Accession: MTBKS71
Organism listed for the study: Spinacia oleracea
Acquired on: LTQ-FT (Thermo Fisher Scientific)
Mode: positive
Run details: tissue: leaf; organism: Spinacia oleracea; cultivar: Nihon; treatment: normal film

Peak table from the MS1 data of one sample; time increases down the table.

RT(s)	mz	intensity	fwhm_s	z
1966	368.575	9.5e3	18	-
1966	425.273	9.0e3	9	-
1969	789.794	1.7e4	16	-
1973	350.117	2.5e4	25	1
1975	691.086	1.4e4	18	-
1975	394.906	9.4e3	13	-
1975	1105.717	8.8e3	18	-
1982	691.056	1.7e4	29	-
1982	671.327	9.8e3	9	-
1982	382.030	8.9e3	94	-
1982	541.617	8.6e3	44	3
1982	1134.587	8.4e3	9	2
1984	487.291	1.8e4	11	-
1984	469.280	1.4e4	9	-
1984	1257.620	1.3e4	9	1
1984	309.998	1.2e4	15	-
1986	189.017	8.3e3	229	-
1986	667.131	8.3e3	9	-
1987	308.001	1.6e4	34	-
1987	502.612	8.3e3	25	-
1989	552.861	1.3e4	5	-
1993	541.283	2.9e4	16	-
1993	552.850	1.3e4	33	-
1993	659.273	1.0e4	9	-
1993	921.397	9.2e3	18	-
1995	502.587	1.1e4	18	-
1996	614.256	1.6e4	11	-
1996	789.759	1.4e4	15	-
1996	552.835	1.3e4	20	-
1996	1105.647	1.0e4	16	-
1996	394.884	8.5e3	20	-
2000	691.042	1.8e4	35	-
2000	394.894	1.0e4	25	-
2004	507.273	1.9e4	31	1
2004	745.273	1.7e4	11	1
2004	308.001	1.4e4	18	-
2004	1382.066	1.1e4	27	-
2004	425.270	9.2e3	51	-
2006	309.998	1.6e4	22	-
2006	394.894	9.3e3	26	-
2007	681.146	8.1e3	11	-
2009	350.117	2.5e4	31	-
2009	697.141	1.2e4	11	-
2011	304.640	8.6e3	53	-
2013	691.071	1.6e4	9	-
2013	614.287	1.4e4	9	-
2013	378.030	7.6e3	31	-
2017	309.998	1.2e4	17	-
2018	552.836	1.5e4	9	-
2018	394.887	1.1e4	9	-
2018	460.702	1.1e4	35	-
2020	487.291	2.3e4	9	1
2020	1257.621	1.4e4	11	1
2020	671.326	1.3e4	11	1
2020	687.300	1.1e4	11	-
2020	631.334	1.1e4	9	-
2020	1134.587	1.0e4	13	2
2020	324.671	9.5e3	7	-
2020	691.029	9.4e3	9	-
2022	614.271	1.7e4	17	-
2022	552.844	1.5e4	53	-
2022	789.771	1.4e4	17	-
2026	691.074	1.5e4	20	-
2028	651.135	1.1e4	9	-
2028	425.258	8.4e3	16	-
2031	921.398	1.1e4	29	-
2031	502.596	1.1e4	28	-
2031	552.862	9.8e3	13	-
2031	1382.085	9.1e3	29	-
2031	460.709	8.6e3	13	-
2033	309.998	1.4e4	15	-
2037	614.262	1.3e4	22	-
2040	350.117	2.6e4	42	-
2042	308.001	1.2e4	24	1
2042	541.616	9.7e3	73	-
2042	394.882	8.2e3	22	-
2044	611.288	2.6e4	502	-
2044	821.419	1.5e4	9	1
2044	856.455	9.9e3	9	1
2046	839.430	8.1e3	7	-
2048	236.184	2.5e4	9	-
2050	318.300	1.2e4	7	-
2051	394.890	9.9e3	11	-
2051	460.702	9.7e3	11	-
2051	502.582	8.9e3	11	-
2051	541.617	8.4e3	13	-
2053	298.274	8.6e3	7	-
2057	913.481	2.3e4	9	1
2057	921.413	1.1e4	27	-
2057	1105.686	1.0e4	26	-
2059	1276.674	2.9e4	11	2
2059	691.072	2.1e4	15	-
2059	614.289	1.9e4	15	-
2059	552.862	1.5e4	16	-
2059	502.600	1.2e4	24	-
2059	1382.103	1.1e4	9	-
2059	460.720	1.1e4	15	-
2059	425.281	9.3e3	15	-
2059	1022.143	8.8e3	7	-
2061	236.184	2.3e4	15	-
2061	599.411	1.4e4	40	1
2061	394.903	1.2e4	13	-
2061	425.279	1.1e4	13	-
2061	1021.941	1.0e4	9	-
2064	308.001	1.8e4	9	-
2064	1382.083	1.1e4	13	-
2066	552.855	1.7e4	58	-
2066	448.247	1.5e4	13	-
2066	789.784	1.5e4	42	-
2066	781.439	8.5e3	15	-
2066	368.573	7.7e3	29	-
2068	425.274	1.1e4	31	-
2070	309.998	1.3e4	13	-
2071	382.030	7.7e3	49	-
2073	541.282	2.7e4	49	-
2073	236.184	2.3e4	44	-
2073	614.280	1.9e4	35	-
2075	394.898	1.2e4	35	-
2077	552.845	1.5e4	18	-
2077	394.884	7.8e3	20	-
2077	378.030	7.7e3	48	-
2079	614.267	1.5e4	18	-
2079	309.998	1.4e4	9	-
2079	789.764	1.2e4	9	-
2079	842.419	8.8e3	24	-
2079	614.253	8.8e3	15	-
2081	677.375	1.1e4	9	-
2082	856.455	2.4e4	9	1
2082	308.001	1.1e4	9	-
2084	381.036	1.2e4	118	-
2088	541.282	2.3e4	13	-
2088	425.278	9.5e3	9	-
2090	1105.686	1.1e4	9	-
2090	394.901	1.1e4	13	-
2090	921.412	1.0e4	13	-
2090	1382.095	9.0e3	17	-
2091	691.080	9.9e3	15	-
2093	425.282	8.4e3	15	-
2093	460.718	8.4e3	22	-
2093	929.017	8.1e3	9	-
2095	502.603	8.8e3	13	-
2097	1237.692	2.9e4	13	3
2097	551.353	1.7e4	217	-
2097	308.001	1.4e4	22	-
2097	394.897	9.4e3	22	-
2101	691.045	1.4e4	13	-
2101	614.267	1.3e4	13	-
2101	394.887	9.0e3	22	-
2101	502.581	8.7e3	13	-
2101	425.263	8.1e3	9	-
2103	394.890	9.5e3	15	-
2103	460.702	9.0e3	9	-
2104	789.768	1.4e4	11	-
2104	425.267	1.4e4	30	-
2104	502.587	1.1e4	17	-
2104	1382.068	1.1e4	17	-
2104	368.566	9.0e3	9	-
2106	691.053	2.0e4	19	-
2106	614.276	1.8e4	20	-
2106	552.844	1.6e4	17	-
2106	460.710	1.1e4	35	-
2110	691.073	1.2e4	13	-
2110	304.640	8.8e3	90	-
2117	691.041	1.7e4	11	-
2117	614.260	1.7e4	18	-
2117	425.260	1.0e4	11	-
2117	502.580	9.2e3	16	-
2117	378.030	7.6e3	18	-
2119	469.354	2.7e4	423	-
2119	551.854	1.4e4	81	-
2119	368.563	7.8e3	9	-
2121	236.184	1.9e4	11	-
2123	691.067	1.8e4	15	-
2123	614.283	1.8e4	11	-
2123	552.857	1.4e4	11	-
2123	425.277	9.9e3	16	-
2123	1382.091	9.9e3	18	-
2125	394.900	1.0e4	16	-
2125	460.716	9.1e3	7	-
2126	490.293	1.8e4	9	-
2126	541.274	8.8e3	13	3
2128	350.117	2.6e4	20	-
2128	236.184	2.3e4	16	-
2128	614.293	1.6e4	13	-
2128	617.421	1.4e4	15	1
2130	789.814	1.3e4	15	-
2130	478.294	9.7e3	29	-
2134	425.267	1.4e4	22	1
2134	651.360	1.1e4	9	-
2136	502.604	1.1e4	18	-
2136	425.283	9.5e3	24	-
2137	309.998	1.5e4	33	-
2137	552.874	1.4e4	22	-
2137	607.266	1.1e4	66	-
2137	921.447	9.9e3	20	-
2137	378.030	8.5e3	26	-
2137	382.030	8.4e3	53	-
2141	691.056	1.4e4	15	-
2145	350.117	2.3e4	9	-
2145	188.019	8.2e3	138	-
2147	592.334	2.2e4	11	1
2147	308.001	1.2e4	9	-
2150	322.274	1.6e4	7	-
2150	552.865	1.3e4	21	-
2150	382.030	7.8e3	7	-
2152	460.711	8.3e3	20	-
2154	236.184	2.9e4	31	1
2154	914.513	1.8e4	11	1
2154	897.487	1.7e4	11	1
2154	439.358	1.6e4	11	-
2154	470.358	8.4e3	101	-
2156	614.265	1.7e4	17	-
2156	691.046	1.7e4	9	-
2156	394.888	1.0e4	17	-
2156	460.705	9.3e3	21	-
2157	552.841	1.3e4	16	-
2157	394.898	1.1e4	18	-
2157	368.574	7.7e3	19	-
2159	789.772	1.4e4	32	-
2161	425.277	1.4e4	16	-
2161	304.640	8.8e3	34	-
2163	541.616	8.9e3	23	-
2163	1092.265	8.9e3	14	-
2165	614.285	2.1e4	21	-
2165	789.789	1.8e4	21	-
2165	394.903	1.6e4	16	-
2165	460.719	1.3e4	16	-
2165	1092.017	8.1e3	14	2
2168	236.184	2.7e4	13	-
2168	617.421	1.7e4	10	1
2168	1105.696	1.2e4	10	-
2169	614.310	1.3e4	14	-
2169	921.446	9.3e3	12	-
2169	557.300	8.6e3	21	-
2171	541.282	2.4e4	83	-
2173	691.070	2.4e4	25	-
2173	425.281	1.2e4	22	-
2173	381.036	1.1e4	12	-
2175	225.796	1.5e4	6	-
2175	921.418	1.3e4	12	-
2175	610.213	1.1e4	38	1
2177	1120.733	1.9e4	41	-
2177	747.430	8.5e3	12	-
2177	1052.410	8.2e3	8	-
2179	1335.736	2.8e4	8	1
2179	225.796	2.6e4	8	-
2179	699.358	2.1e4	16	1
2179	1148.603	1.7e4	14	2
2179	715.332	1.5e4	10	1
2179	338.693	1.5e4	10	-
2179	394.907	1.3e4	20	-
2179	502.607	1.2e4	39	-
2179	1485.770	1.2e4	10	1
2179	460.722	1.1e4	33	-
2179	736.413	1.1e4	10	-
2179	696.350	9.4e3	12	-
2181	691.058	1.6e4	18	-
2181	614.276	1.4e4	14	-
2181	1026.487	1.1e4	12	1
2181	394.899	1.0e4	14	-
2181	1458.153	1.0e4	8	3
2181	502.594	1.0e4	20	-
2183	614.266	1.3e4	18	-
2183	921.395	1.2e4	8	-
2183	1105.663	1.0e4	8	-
2183	425.264	7.6e3	22	-
2185	552.868	1.7e4	30	-
2185	1382.102	1.3e4	35	-
2185	425.282	1.2e4	35	-
2185	809.367	8.9e3	24	-
2187	840.403	2.1e4	29	1
2187	1232.623	1.1e4	10	-
2187	1232.957	1.1e4	10	-
2187	925.021	8.7e3	14	2
2189	826.424	2.3e4	24	1
2189	308.001	1.7e4	26	-
2189	381.036	1.3e4	29	-
2189	790.625	9.4e3	33	-
2191	508.341	2.4e4	42	1
2191	541.282	2.2e4	33	-
2191	249.206	2.1e4	22	-
2191	266.233	1.8e4	20	-
2191	691.092	1.7e4	10	-
2191	249.205	1.3e4	20	-
2191	614.314	9.6e3	8	-
2191	691.105	8.5e3	8	-
2193	378.030	7.9e3	72	-
2195	394.909	1.1e4	20	-
2197	404.207	1.5e4	9	-
2197	387.181	1.4e4	11	-
2197	812.420	1.0e4	50	-
2197	766.206	8.5e3	9	-
2197	995.455	8.4e3	9	-
2201	470.358	8.2e3	67	-
2203	236.184	2.6e4	5	-
2206	541.282	2.3e4	20	-
2206	309.998	1.6e4	72	-
2206	425.291	8.8e3	14	-
2210	469.354	2.2e4	40	-
2210	382.030	7.6e3	65	-
2212	236.184	2.2e4	13	-
2212	963.298	1.5e4	13	-
2212	1096.570	9.1e3	7	-
2213	504.318	2.2e4	9	-
2213	963.547	1.2e4	13	-
2213	225.795	8.8e3	11	-
2215	1163.659	1.6e4	7	-
2215	460.728	9.8e3	54	-
2217	614.261	2.8e4	18	-
2217	715.332	2.1e4	16	-
2217	502.575	1.7e4	14	-
2217	1026.486	1.7e4	13	-
2217	381.036	1.3e4	11	-
2217	704.335	1.3e4	9	-
2217	1054.405	8.7e3	11	-
2217	515.310	7.8e3	7	-
2219	394.899	3.0e4	11	-
2219	1105.674	2.8e4	21	-
2219	338.693	2.1e4	11	-
2219	308.001	1.9e4	11	-
2219	368.573	1.9e4	11	-
2219	747.429	1.8e4	13	-
2219	497.312	1.4e4	7	-
2219	552.873	1.4e4	9	-
2219	394.889	1.4e4	16	-
2219	345.539	1.3e4	7	-
2219	394.909	1.3e4	24	-
2219	425.286	1.1e4	13	-
2219	766.405	1.1e4	12	-
2219	696.349	1.1e4	13	-
2219	808.587	9.2e3	7	-
2219	347.200	8.0e3	13	-
2221	691.039	2.9e4	18	-
2221	460.714	2.8e4	14	-
2221	502.597	2.8e4	14	-
2221	921.409	2.7e4	9	-
2221	861.362	2.5e4	14	1
2221	253.089	2.2e4	9	-
2221	1148.603	2.2e4	14	2
2221	1105.695	2.0e4	26	-
2221	761.445	1.2e4	13	-
2221	515.311	1.1e4	9	-
2221	708.418	1.0e4	9	-
2221	607.266	9.9e3	67	-
2221	325.214	9.5e3	23	-
2221	505.155	8.1e3	9	-
2221	327.680	8.0e3	9	-
2223	614.251	2.5e4	11	-
2223	552.832	2.5e4	13	-
2223	789.756	2.4e4	18	-
2223	552.842	2.1e4	12	-
2223	502.588	2.1e4	8	-
2223	425.269	1.9e4	5	-
2223	425.259	1.9e4	21	-
2223	394.883	1.9e4	16	-
2223	394.893	1.8e4	8	-
2223	921.378	1.8e4	14	-
2223	460.694	1.6e4	16	-
2223	1150.105	1.5e4	11	-
2223	460.704	1.4e4	18	-
2223	368.567	1.3e4	12	-
2223	1052.409	1.1e4	14	-
2223	345.534	8.6e3	14	-
2224	502.584	1.3e4	32	-
2224	425.266	1.2e4	28	-
2224	541.616	1.1e4	55	-
2224	327.692	8.2e3	21	-
2226	552.866	2.7e4	7	-
2226	502.604	2.1e4	13	-
2226	394.905	2.0e4	19	-
2226	425.282	1.8e4	19	-
2226	460.721	1.8e4	26	-
2226	921.421	1.8e4	12	-
2226	368.581	1.3e4	19	-
2226	253.090	1.2e4	10	-
2226	345.542	8.8e3	23	-
2229	614.304	1.6e4	20	-
2229	502.613	1.0e4	44	-
2233	691.087	1.9e4	38	-
2233	308.001	1.7e4	8	-
2233	552.879	1.3e4	19	-
2233	394.916	1.0e4	13	-
2233	460.734	9.7e3	12	-
2233	502.619	9.7e3	19	-
2233	425.293	9.0e3	13	-
2236	963.046	1.3e4	36	2
2237	541.282	2.6e4	45	-
2237	963.799	9.6e3	15	-
2237	378.030	7.8e3	16	-
2237	962.796	7.6e3	14	-
2239	309.998	1.4e4	19	-
2245	236.184	2.3e4	11	-
2245	614.296	1.7e4	10	-
2245	963.297	1.3e4	21	-
2246	1095.567	2.5e4	11	1
2246	325.238	2.3e4	9	-
2246	973.576	1.9e4	7	-
2246	1053.560	1.7e4	13	2
2246	394.899	1.3e4	11	-
2246	460.712	1.1e4	28	-
